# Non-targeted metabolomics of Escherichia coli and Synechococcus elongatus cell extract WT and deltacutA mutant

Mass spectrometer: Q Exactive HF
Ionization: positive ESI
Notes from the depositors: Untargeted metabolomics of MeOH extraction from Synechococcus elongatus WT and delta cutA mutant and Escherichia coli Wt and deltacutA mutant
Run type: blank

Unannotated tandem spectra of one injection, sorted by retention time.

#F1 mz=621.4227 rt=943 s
Ion m/z | int
:-: | :-:
54.947 | 23
74.097 | 999
109.099 | 29
147.185 | 80
183.162 | 527
185.159 | 129
293.808 | 29

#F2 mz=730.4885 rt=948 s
Ion m/z | int
:-: | :-:
72.045 | 39
74.097 | 999
93.888 | 42
111.842 | 40
147.186 | 154
183.162 | 887
185.160 | 237
292.227 | 69
303.319 | 70
309.057 | 44
323.210 | 44

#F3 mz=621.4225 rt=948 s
Ion m/z | int
:-: | :-:
74.097 | 999
147.185 | 104
183.162 | 609
185.159 | 144
185.175 | 24
216.777 | 172
238.927 | 24
303.310 | 27
303.341 | 33
452.274 | 23

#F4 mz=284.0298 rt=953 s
Ion m/z | int
:-: | :-:
224.170 | 126
224.198 | 72
268.000 | 158
269.978 | 999

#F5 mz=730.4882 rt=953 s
Ion m/z | int
:-: | :-:
53.067 | 33
74.097 | 999
147.186 | 127
183.162 | 967
185.160 | 137
218.162 | 126
221.918 | 31
292.229 | 48
303.341 | 42
316.013 | 29
403.291 | 48
507.612 | 27
543.288 | 30

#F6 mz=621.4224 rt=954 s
Ion m/z | int
:-: | :-:
74.097 | 999
147.186 | 100
183.162 | 566
185.160 | 122
216.781 | 175
303.338 | 48

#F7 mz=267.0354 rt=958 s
Ion m/z | int
:-: | :-:
68.881 | 79
73.047 | 977
77.941 | 79
91.058 | 999
218.772 | 338
227.022 | 98
229.002 | 368
240.947 | 134
247.012 | 157
251.004 | 117
252.984 | 291
265.021 | 330
267.032 | 172

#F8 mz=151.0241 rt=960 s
Ion m/z | int
:-: | :-:
68.050 | 325
81.070 | 483
93.055 | 290
95.050 | 449
95.086 | 713
105.070 | 471
107.862 | 256
109.065 | 589
111.080 | 489
121.994 | 262
123.081 | 424
151.024 | 999

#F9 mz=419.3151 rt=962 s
Ion m/z | int
:-: | :-:
50.912 | 53
51.922 | 54
57.071 | 501
71.086 | 999
85.102 | 405
90.021 | 54
91.052 | 51
93.125 | 53
137.152 | 55
149.023 | 811
208.879 | 56
219.898 | 180
303.333 | 60

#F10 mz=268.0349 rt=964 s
Ion m/z | int
:-: | :-:
71.006 | 150
73.047 | 999
74.047 | 172
74.051 | 149
91.058 | 877
92.058 | 210
218.751 | 109
218.774 | 103
229.002 | 173
230.001 | 334
252.005 | 115
253.983 | 290
266.020 | 294
268.036 | 266

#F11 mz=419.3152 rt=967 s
Ion m/z | int
:-: | :-:
57.071 | 462
71.086 | 919
85.102 | 515
149.023 | 999
160.994 | 56
161.072 | 62
219.889 | 172
272.957 | 59

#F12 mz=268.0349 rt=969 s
Ion m/z | int
:-: | :-:
71.006 | 126
73.047 | 999
74.047 | 230
74.051 | 161
91.058 | 933
92.058 | 241
220.256 | 154
228.022 | 108
229.001 | 103
230.001 | 430
252.005 | 109
253.984 | 319
266.020 | 300
268.035 | 289
